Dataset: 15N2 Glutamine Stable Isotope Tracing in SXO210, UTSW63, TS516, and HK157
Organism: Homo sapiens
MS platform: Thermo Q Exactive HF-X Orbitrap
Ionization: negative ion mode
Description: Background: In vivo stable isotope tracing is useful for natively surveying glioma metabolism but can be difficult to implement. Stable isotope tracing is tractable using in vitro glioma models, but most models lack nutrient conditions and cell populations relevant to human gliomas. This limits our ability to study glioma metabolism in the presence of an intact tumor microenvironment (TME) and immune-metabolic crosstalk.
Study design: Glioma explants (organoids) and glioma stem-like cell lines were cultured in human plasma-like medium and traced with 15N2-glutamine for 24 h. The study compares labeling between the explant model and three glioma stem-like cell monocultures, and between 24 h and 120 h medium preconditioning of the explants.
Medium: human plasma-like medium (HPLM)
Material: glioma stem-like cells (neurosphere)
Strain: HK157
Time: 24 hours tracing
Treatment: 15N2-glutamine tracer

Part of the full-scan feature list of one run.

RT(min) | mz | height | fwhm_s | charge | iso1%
2.45 | 224.013 | 4.1e4 | 48 | - | -
2.45 | 132.946 | 4.0e4 | 27 | - | -
2.47 | 241.083 | 6.7e4 | 32 | - | -
2.47 | 113.061 | 4.0e4 | 9 | - | -
2.49 | 202.037 | 1.1e5 | 103 | - | -
2.49 | 125.035 | 6.2e4 | 25 | - | -
2.49 | 167.057 | 4.9e4 | 42 | - | -
2.49 | 223.100 | 4.6e4 | 33 | - | -
2.49 | 163.076 | 3.9e4 | 15 | - | -
2.51 | 185.998 | 6.5e4 | 21 | - | -
2.51 | 222.976 | 4.1e4 | 13 | - | -
2.51 | 162.903 | 4.0e4 | 9 | - | -
2.51 | 367.033 | 4.0e4 | 78 | - | -
2.53 | 160.015 | 1.9e5 | 12 | - | -
2.53 | 384.984 | 9.0e4 | 15 | - | -
2.53 | 151.902 | 8.7e4 | 14 | - | -
2.53 | 94.975 | 4.3e4 | 34 | - | -
2.53 | 313.078 | 3.5e4 | 47 | - | -
2.55 | 229.042 | 4.6e4 | 18 | - | -
2.55 | 278.846 | 4.6e4 | 65 | - | -
2.57 | 168.993 | 1.1e5 | 19 | - | -
2.57 | 87.047 | 6.2e4 | 9 | - | -
2.57 | 115.015 | 4.9e4 | 44 | - | -
2.57 | 187.026 | 4.7e4 | 25 | - | -
2.57 | 73.031 | 4.3e4 | 21 | - | -
2.59 | 194.937 | 8.8e4 | 93 | - | -
2.59 | 160.869 | 7.3e4 | 13 | - | -
2.59 | 162.866 | 6.7e4 | 9 | - | -
2.59 | 220.944 | 6.1e4 | 93 | - | -
2.59 | 122.967 | 5.3e4 | 45 | - | -
2.59 | 131.071 | 4.7e4 | 35 | - | -
2.59 | 125.899 | 4.5e4 | 14 | - | -
2.59 | 79.957 | 4.4e4 | 14 | - | -
2.59 | 110.025 | 3.5e4 | 20 | - | -
2.61 | 149.905 | 3.8e5 | 11 | - | -
2.61 | 96.977 | 2.7e5 | 35 | - | -
2.61 | 158.871 | 2.6e5 | 11 | - | -
2.61 | 204.913 | 1.9e5 | 88 | - | -
2.61 | 151.903 | 1.4e5 | 9 | - | -
2.61 | 160.868 | 1.2e5 | 9 | - | -
2.61 | 100.985 | 7.1e4 | 80 | - | -
2.61 | 125.900 | 5.9e4 | 8 | - | -
2.61 | 149.944 | 5.8e4 | 12 | - | -
2.61 | 173.949 | 5.4e4 | 11 | - | -
2.61 | 160.969 | 4.9e4 | 68 | - | -
2.61 | 116.911 | 4.6e4 | 11 | - | -
2.61 | 156.907 | 4.3e4 | 33 | - | -
2.61 | 223.919 | 4.0e4 | 35 | - | -
2.61 | 130.931 | 4.0e4 | 11 | - | -
2.61 | 158.126 | 3.9e4 | 49 | - | -
2.61 | 180.926 | 3.7e4 | 18 | - | -
2.63 | 123.902 | 1.7e5 | 9 | - | -
2.63 | 147.946 | 1.5e5 | 9 | - | -
2.63 | 200.912 | 8.6e4 | 120 | - | -
2.63 | 260.879 | 6.4e4 | 49 | - | -
2.63 | 153.900 | 5.5e4 | 9 | - | -
2.63 | 117.955 | 3.9e4 | 25 | - | -
2.65 | 166.016 | 1.2e5 | 39 | - | -
2.65 | 133.992 | 5.6e4 | 9 | - | -
2.65 | 77.014 | 5.2e4 | 62 | - | -
2.65 | 116.959 | 5.1e4 | 57 | - | -
2.65 | 120.977 | 4.2e4 | 14 | - | -
2.65 | 262.872 | 4.1e4 | 60 | - | -
2.65 | 235.984 | 4.0e4 | 44 | - | -
2.65 | 155.037 | 3.9e4 | 18 | - | -
2.65 | 269.043 | 3.8e4 | 30 | - | -
2.65 | 140.971 | 3.7e4 | 36 | - | -
2.67 | 160.015 | 2.0e5 | 8 | - | -
2.67 | 144.975 | 4.1e4 | 49 | - | -
2.67 | 163.026 | 3.7e4 | 33 | - | -
2.69 | 173.963 | 1.4e5 | 106 | - | -
2.71 | 110.899 | 5.4e4 | 56 | - | -
2.71 | 108.983 | 4.5e4 | 102 | - | -
2.71 | 132.946 | 4.4e4 | 6 | - | -
2.71 | 114.010 | 3.9e4 | 28 | - | -
2.71 | 300.027 | 3.7e4 | 25 | - | -
2.72 | 168.949 | 2.0e5 | 32 | - | -
2.72 | 384.834 | 1.1e5 | 47 | - | -
2.72 | 131.035 | 4.2e4 | 18 | - | -
2.72 | 187.061 | 3.9e4 | 28 | - | -
2.72 | 137.918 | 3.7e4 | 15 | - | -
2.72 | 222.976 | 3.6e4 | 8 | - | -
2.74 | 224.856 | 1.0e5 | 16 | - | -
2.74 | 238.900 | 5.5e4 | 71 | - | -
2.74 | 185.998 | 5.2e4 | 9 | - | -
2.74 | 223.100 | 4.0e4 | 13 | - | -
2.74 | 117.055 | 3.7e4 | 23 | - | -
2.74 | 298.156 | 3.5e4 | 13 | - | -
2.76 | 168.993 | 1.1e5 | 21 | - | -
2.76 | 85.004 | 8.4e4 | 16 | - | -
2.76 | 141.923 | 6.4e4 | 61 | - | -
2.76 | 186.041 | 5.0e4 | 83 | - | -
2.76 | 157.994 | 4.7e4 | 18 | - | -
2.76 | 330.901 | 4.5e4 | 48 | - | -
2.76 | 198.013 | 4.1e4 | 12 | - | -
2.76 | 155.037 | 3.6e4 | 14 | - | -
2.76 | 302.928 | 3.6e4 | 9 | - | -
2.78 | 137.991 | 6.7e4 | 74 | - | -
2.78 | 225.007 | 4.9e4 | 33 | - | -
2.80 | 105.920 | 5.8e4 | 8 | - | -
2.80 | 223.919 | 4.1e4 | 43 | - | -
2.80 | 323.043 | 4.1e4 | 7 | - | -
2.80 | 169.001 | 3.9e4 | 40 | - | -
2.82 | 94.998 | 1.7e5 | 21 | - | -
2.82 | 321.028 | 6.8e4 | 88 | - | -
2.82 | 185.014 | 6.6e4 | 37 | - | -
2.82 | 185.057 | 6.2e4 | 43 | - | -
2.82 | 384.991 | 4.2e4 | 19 | - | -
2.82 | 170.910 | 4.1e4 | 22 | - | -
2.82 | 114.980 | 4.0e4 | 13 | - | -
2.82 | 233.924 | 4.0e4 | 16 | - | -
2.82 | 332.174 | 3.7e4 | 20 | - | -
2.84 | 198.954 | 1.2e5 | 99 | - | -
2.84 | 224.857 | 9.6e4 | 9 | - | -
2.84 | 214.145 | 6.6e4 | 34 | - | -
2.84 | 160.512 | 6.0e4 | 60 | - | -
2.84 | 223.031 | 5.4e4 | 49 | - | -
2.86 | 184.938 | 9.6e4 | 126 | - | -
2.86 | 101.042 | 5.7e4 | 30 | - | -
2.86 | 162.960 | 4.8e4 | 81 | - | -
2.88 | 384.985 | 1.1e5 | 9 | - | -
2.88 | 196.900 | 7.2e4 | 101 | - | -
2.88 | 198.965 | 5.8e4 | 26 | - | -
2.88 | 184.964 | 5.1e4 | 72 | - | -
2.88 | 135.045 | 4.6e4 | 27 | - | -
2.88 | 154.936 | 4.5e4 | 85 | - | -
2.88 | 166.051 | 4.3e4 | 21 | - | -
2.88 | 137.035 | 4.2e4 | 19 | - | -
2.88 | 193.027 | 3.9e4 | 42 | - | -
2.88 | 271.105 | 3.6e4 | 20 | - | -
2.90 | 168.066 | 2.1e5 | 18 | - | -
2.90 | 134.996 | 8.8e4 | 41 | - | -
2.90 | 108.902 | 8.5e4 | 62 | - | -
2.90 | 185.998 | 5.5e4 | 15 | - | -
2.90 | 157.006 | 3.9e4 | 22 | - | -
2.92 | 228.984 | 5.6e4 | 48 | - | -
2.94 | 229.111 | 6.2e4 | 39 | - | -
2.94 | 101.079 | 5.8e4 | 79 | - | -
2.94 | 188.939 | 5.5e4 | 79 | - | -
2.94 | 240.904 | 5.5e4 | 33 | - | -
2.94 | 187.097 | 4.9e4 | 57 | - | -
2.94 | 211.028 | 4.8e4 | 9 | - | -
2.94 | 150.056 | 4.8e4 | 15 | - | -
2.94 | 134.925 | 4.0e4 | 86 | - | -
2.96 | 121.031 | 5.3e5 | 42 | - | -
2.96 | 160.015 | 2.0e5 | 19 | - | -
2.96 | 102.064 | 1.3e5 | 217 | - | -
2.96 | 291.200 | 4.8e4 | 61 | - | -
2.96 | 206.011 | 4.7e4 | 48 | - | -
2.96 | 143.991 | 4.7e4 | 40 | - | -
2.96 | 142.004 | 4.7e4 | 46 | - | -
2.96 | 141.048 | 4.1e4 | 92 | - | -
2.98 | 115.040 | 2.8e5 | 30 | - | -
2.98 | 224.856 | 9.0e4 | 7 | - | -
2.98 | 185.082 | 7.1e4 | 35 | - | -
2.98 | 232.979 | 6.4e4 | 27 | - | -
2.98 | 130.957 | 6.0e4 | 21 | - | -
2.98 | 223.030 | 5.3e4 | 21 | - | -
2.98 | 298.156 | 5.2e4 | 23 | - | -
2.98 | 212.015 | 4.9e4 | 13 | - | -
2.98 | 80.012 | 4.7e4 | 101 | - | -
2.98 | 233.041 | 4.5e4 | 60 | - | -
2.98 | 89.043 | 3.7e4 | 20 | - | -
3.00 | 172.929 | 1.3e5 | 96 | - | -
3.00 | 168.978 | 4.3e4 | 13 | - | -
3.02 | 353.049 | 7.4e5 | 32 | 1 | 23
3.02 | 198.965 | 8.1e4 | 30 | - | -
3.02 | 244.905 | 6.9e4 | 63 | - | -
3.02 | 375.031 | 6.8e4 | 23 | - | -
3.02 | 132.946 | 5.1e4 | 36 | - | -
3.02 | 174.964 | 5.0e4 | 40 | - | -
3.02 | 181.009 | 4.8e4 | 44 | - | -
3.02 | 185.154 | 4.6e4 | 90 | - | -
3.02 | 184.984 | 4.3e4 | 12 | - | -
3.02 | 90.010 | 4.0e4 | 28 | - | -
3.02 | 168.050 | 3.9e4 | 73 | - | -
3.02 | 308.891 | 3.9e4 | 7 | - | -
3.02 | 236.861 | 3.8e4 | 9 | - | -
3.02 | 174.921 | 3.8e4 | 30 | - | -
3.04 | 124.997 | 2.2e5 | 34 | - | -
3.04 | 168.985 | 1.9e5 | 29 | - | -
3.04 | 384.960 | 1.5e5 | 42 | - | -
3.04 | 168.985 | 1.5e5 | 26 | - | -
3.04 | 254.961 | 9.6e4 | 75 | - | -
3.04 | 212.079 | 6.7e4 | 60 | - | -
3.04 | 391.005 | 5.0e4 | 26 | - | -
3.04 | 192.903 | 4.5e4 | 86 | - | -
3.04 | 180.926 | 4.4e4 | 19 | - | -
3.04 | 305.215 | 4.1e4 | 51 | - | -
3.06 | 152.986 | 1.7e5 | 12 | - | -
3.06 | 190.895 | 5.9e4 | 89 | - | -
3.08 | 254.874 | 5.5e4 | 84 | - | -
3.08 | 155.947 | 5.1e4 | 63 | - | -
3.08 | 114.980 | 3.9e4 | 16 | - | -
3.09 | 136.943 | 1.3e5 | 56 | - | -
3.09 | 228.985 | 5.0e4 | 13 | - | -
3.09 | 314.928 | 4.9e4 | 30 | - | -
3.09 | 292.917 | 4.6e4 | 56 | - | -
3.09 | 225.007 | 4.5e4 | 21 | - | -
3.09 | 160.935 | 4.1e4 | 34 | - | -
3.09 | 223.020 | 3.8e4 | 11 | - | -
3.11 | 166.016 | 9.0e4 | 11 | - | -
3.11 | 185.014 | 7.7e4 | 15 | - | -
3.11 | 127.015 | 7.4e4 | 48 | - | -
3.11 | 164.978 | 4.1e4 | 21 | - | -
3.11 | 180.007 | 4.0e4 | 15 | - | -
3.13 | 168.949 | 2.1e5 | 13 | - | -
3.13 | 212.874 | 5.3e4 | 29 | - | -
3.13 | 185.947 | 5.1e4 | 129 | - | -
3.13 | 294.179 | 3.9e4 | 37 | - | -
3.15 | 224.857 | 9.9e4 | 32 | - | -
3.15 | 384.834 | 9.3e4 | 14 | - | -
3.15 | 102.019 | 8.8e4 | 44 | - | -
3.15 | 101.042 | 4.6e4 | 9 | - | -
3.15 | 140.986 | 4.6e4 | 8 | - | -
3.15 | 109.025 | 3.8e4 | 84 | - | -
3.15 | 117.955 | 3.6e4 | 15 | - | -
3.17 | 94.964 | 1.6e5 | 14 | - | -
3.17 | 384.985 | 8.6e4 | 19 | - | -
3.17 | 159.031 | 8.0e4 | 124 | - | -
3.17 | 168.984 | 7.1e4 | 8 | - | -
3.17 | 211.965 | 5.0e4 | 8 | - | -
3.19 | 100.004 | 2.3e5 | 150 | - | -
3.19 | 92.928 | 1.4e5 | 144 | - | -
3.19 | 168.993 | 1.1e5 | 15 | - | -
3.19 | 156.955 | 9.1e4 | 92 | - | -
3.19 | 292.891 | 7.6e4 | 32 | - | -
3.19 | 187.026 | 4.8e4 | 67 | - | -
3.19 | 186.933 | 4.7e4 | 61 | - | -
3.19 | 230.913 | 4.2e4 | 46 | - | -
3.19 | 248.057 | 3.9e4 | 21 | - | -
3.21 | 154.947 | 5.0e5 | 76 | - | -
3.21 | 196.065 | 3.0e5 | 18 | - | -
3.21 | 138.987 | 2.5e5 | 107 | - | -
3.21 | 232.924 | 2.2e5 | 58 | - | -
3.21 | 185.998 | 7.1e4 | 14 | - | -
3.21 | 73.041 | 6.1e4 | 30 | - | -
3.21 | 101.080 | 4.4e4 | 36 | - | -
3.21 | 164.984 | 3.9e4 | 42 | - | -
3.23 | 169.030 | 2.1e5 | 8 | - | -
3.23 | 168.913 | 7.9e4 | 88 | - | -
3.23 | 166.016 | 7.6e4 | 6 | - | -
3.23 | 229.112 | 6.5e4 | 16 | - | -
3.23 | 105.017 | 5.4e4 | 34 | - | -
3.23 | 192.088 | 4.5e4 | 18 | - | -
3.25 | 137.940 | 7.0e5 | 67 | - | -
3.25 | 160.015 | 1.9e5 | 21 | - | -
3.25 | 136.044 | 9.2e4 | 53 | - | -
3.25 | 71.014 | 4.2e4 | 48 | - | -
3.25 | 120.977 | 4.1e4 | 21 | - | -
3.25 | 310.902 | 4.0e4 | 34 | - | -
3.25 | 193.015 | 3.7e4 | 15 | - | -
3.25 | 159.066 | 3.6e4 | 25 | - | -
3.27 | 134.973 | 3.4e5 | 105 | - | -
3.27 | 116.972 | 9.2e4 | 79 | - | -
3.27 | 178.963 | 6.1e4 | 35 | - | -
3.27 | 233.924 | 4.4e4 | 28 | - | -
3.27 | 204.970 | 4.4e4 | 49 | - | -
3.27 | 165.007 | 4.1e4 | 33 | - | -
3.27 | 202.907 | 3.6e4 | 56 | - | -
3.29 | 124.973 | 2.3e5 | 22 | - | -
3.29 | 168.948 | 2.2e5 | 11 | - | -
3.29 | 309.170 | 6.9e4 | 23 | - | -
3.29 | 241.217 | 6.4e4 | 49 | - | -
3.29 | 269.248 | 4.1e4 | 54 | - | -
3.29 | 143.021 | 3.8e4 | 27 | - | -
3.29 | 266.151 | 3.6e4 | 20 | - | -
3.31 | 96.977 | 2.9e5 | 44 | - | -
3.31 | 213.018 | 1.1e5 | 27 | - | -
3.31 | 127.003 | 8.8e4 | 62 | - | -
3.31 | 254.906 | 7.3e4 | 7 | - | -
3.31 | 150.947 | 6.7e4 | 93 | - | -
3.31 | 139.978 | 6.2e4 | 23 | - | -
3.31 | 180.952 | 5.8e4 | 90 | - | -
3.31 | 225.007 | 5.0e4 | 11 | - | -
3.31 | 243.016 | 3.7e4 | 74 | - | -
3.31 | 94.005 | 3.7e4 | 16 | - | -
3.33 | 176.983 | 5.9e5 | 85 | - | -
3.33 | 210.914 | 2.0e5 | 103 | - | -
3.33 | 231.974 | 1.4e5 | 13 | - | -
3.33 | 157.989 | 1.2e5 | 83 | - | -
3.33 | 116.962 | 5.7e4 | 69 | - | -
3.33 | 305.033 | 3.8e4 | 53 | - | -
3.35 | 119.947 | 2.8e5 | 99 | - | -
3.35 | 265.148 | 2.6e5 | 51 | - | -
3.35 | 169.029 | 2.0e5 | 50 | - | -
3.35 | 194.940 | 1.4e5 | 78 | - | -
3.35 | 125.996 | 9.7e4 | 72 | - | -
3.35 | 166.016 | 9.4e4 | 15 | - | -
3.35 | 150.989 | 7.8e4 | 16 | - | -
3.35 | 137.012 | 6.8e4 | 39 | - | -
3.35 | 237.124 | 5.9e4 | 43 | - | -
3.35 | 179.056 | 4.0e4 | 11 | - | -
3.35 | 308.891 | 3.9e4 | 21 | - | -
3.37 | 168.994 | 1.1e5 | 4 | - | -
3.37 | 156.998 | 1.0e5 | 7 | - | -
3.37 | 270.880 | 6.4e4 | 53 | - | -
3.37 | 277.184 | 6.1e4 | 67 | - | -
3.37 | 246.890 | 5.2e4 | 63 | - | -
3.37 | 160.999 | 4.9e4 | 67 | - | -
3.37 | 236.861 | 4.8e4 | 16 | - | -
3.37 | 158.126 | 3.7e4 | 20 | - | -
3.39 | 192.957 | 2.6e5 | 122 | - | -
3.39 | 152.939 | 1.2e5 | 88 | - | -
3.39 | 214.939 | 8.7e4 | 28 | - | -
3.39 | 135.986 | 8.5e4 | 8 | - | -
3.39 | 185.998 | 5.9e4 | 22 | - | -
3.39 | 241.885 | 4.6e4 | 37 | - | -
3.39 | 151.040 | 4.0e4 | 19 | - | -
3.39 | 235.037 | 3.7e4 | 48 | - | -
3.39 | 76.971 | 3.7e4 | 8 | - | -
3.41 | 293.175 | 1.5e5 | 87 | - | -
3.41 | 270.935 | 1.0e5 | 74 | - | -
3.41 | 224.856 | 7.9e4 | 20 | - | -
3.41 | 225.007 | 4.3e4 | 40 | - | -
3.41 | 219.016 | 3.8e4 | 9 | - | -
3.41 | 184.983 | 3.7e4 | 20 | - | -
3.43 | 125.025 | 2.0e5 | 6 | - | -
3.43 | 124.974 | 1.8e5 | 8 | - | -
3.43 | 168.949 | 1.6e5 | 7 | - | -
3.43 | 94.964 | 1.3e5 | 7 | - | -
3.43 | 168.999 | 1.1e5 | 15 | - | -
3.43 | 125.007 | 4.2e4 | 21 | - | -
3.43 | 155.037 | 3.7e4 | 19 | - | -
3.45 | 136.045 | 8.2e4 | 13 | - | -
3.45 | 164.049 | 4.1e4 | 5 | - | -
3.45 | 187.097 | 4.0e4 | 20 | - | -
3.45 | 162.982 | 3.7e4 | 48 | - | -
3.47 | 96.977 | 2.4e5 | 8 | - | -
3.47 | 124.991 | 1.7e5 | 12 | - | -
3.47 | 261.134 | 7.7e4 | 14 | - | -
3.47 | 223.098 | 4.3e4 | 41 | - | -
3.47 | 250.906 | 4.3e4 | 22 | - | -
3.47 | 371.059 | 4.2e4 | 33 | - | -
3.47 | 213.186 | 3.9e4 | 46 | - | -
3.48 | 162.077 | 2.9e5 | 14 | - | -
3.48 | 171.066 | 1.1e5 | 20 | - | -
3.48 | 204.981 | 3.9e4 | 11 | - | -
3.50 | 229.043 | 8.2e4 | 9 | - | -
3.50 | 360.239 | 7.6e4 | 43 | - | -
3.50 | 222.975 | 5.3e4 | 116 | - | -
3.50 | 240.016 | 4.4e4 | 66 | - | -
3.52 | 185.013 | 6.9e4 | 6 | - | -
3.52 | 209.023 | 3.7e4 | 15 | - | -
3.54 | 169.029 | 1.9e5 | 9 | - | -
3.54 | 121.944 | 1.1e5 | 49 | - | -
3.54 | 185.006 | 3.9e4 | 42 | - | -
3.58 | 135.986 | 6.5e4 | 16 | - | -
3.58 | 211.965 | 4.9e4 | 22 | - | -
3.58 | 184.964 | 4.3e4 | 57 | - | -
3.60 | 162.940 | 1.1e5 | 34 | - | -
3.60 | 117.931 | 6.1e4 | 14 | - | -
3.62 | 269.063 | 1.2e5 | 14 | - | -
3.62 | 205.964 | 6.8e4 | 11 | - | -
3.62 | 110.981 | 3.9e4 | 28 | - | -
3.64 | 154.914 | 5.7e5 | 12 | - | -
3.64 | 115.934 | 1.7e5 | 14 | - | -
3.64 | 156.910 | 6.8e4 | 8 | - | -
3.64 | 497.167 | 5.1e4 | 14 | - | -
3.66 | 142.953 | 3.1e5 | 14 | - | -
3.66 | 166.016 | 6.9e4 | 25 | - | -
3.66 | 221.938 | 4.0e4 | 12 | - | -
3.66 | 156.912 | 3.9e4 | 9 | - | -
3.68 | 158.927 | 1.2e5 | 14 | - | -
3.68 | 131.908 | 5.9e4 | 18 | - | -
3.68 | 310.013 | 5.0e4 | 18 | - | -
3.70 | 119.947 | 2.9e5 | 59 | - | -
3.70 | 209.977 | 7.8e4 | 20 | - | -
3.70 | 233.103 | 5.8e4 | 11 | - | -
3.70 | 97.968 | 4.5e4 | 16 | - | -
3.72 | 105.960 | 9.2e4 | 18 | - | -
3.72 | 185.998 | 5.1e4 | 7 | - | -
3.72 | 228.985 | 4.7e4 | 16 | - | -
3.72 | 302.928 | 3.6e4 | 40 | - | -
3.74 | 73.970 | 3.9e5 | 22 | - | -
3.74 | 80.965 | 6.5e4 | 11 | - | -
3.74 | 159.102 | 5.2e4 | 13 | - | -
3.74 | 160.512 | 5.0e4 | 16 | - | -
3.74 | 200.129 | 4.1e4 | 8 | - | -
3.76 | 314.025 | 4.8e4 | 42 | - | -
3.76 | 223.099 | 4.0e4 | 63 | - | -
3.78 | 384.985 | 9.4e4 | 23 | - | -
3.78 | 96.960 | 5.0e4 | 16 | - | -
3.82 | 190.016 | 1.4e5 | 76 | - | -
3.82 | 173.963 | 8.9e4 | 36 | - | -
3.82 | 194.937 | 7.6e4 | 36 | - | -
3.82 | 213.018 | 7.1e4 | 34 | - | -
3.82 | 150.947 | 5.3e4 | 36 | - | -
3.84 | 134.973 | 2.4e5 | 62 | - | -
3.84 | 96.977 | 1.7e5 | 23 | - | -
3.88 | 198.954 | 1.1e5 | 47 | - | -
3.88 | 125.003 | 6.4e4 | 12 | - | -
3.90 | 166.054 | 6.2e5 | 14 | - | -
3.90 | 127.015 | 6.4e4 | 68 | - | -
3.90 | 168.913 | 6.0e4 | 32 | - | -
3.90 | 270.880 | 4.9e4 | 29 | - | -
3.90 | 220.936 | 3.8e4 | 36 | - | -
3.90 | 222.976 | 3.8e4 | 55 | - | -
3.90 | 110.025 | 3.8e4 | 39 | - | -
3.92 | 157.989 | 6.9e4 | 45 | - | -
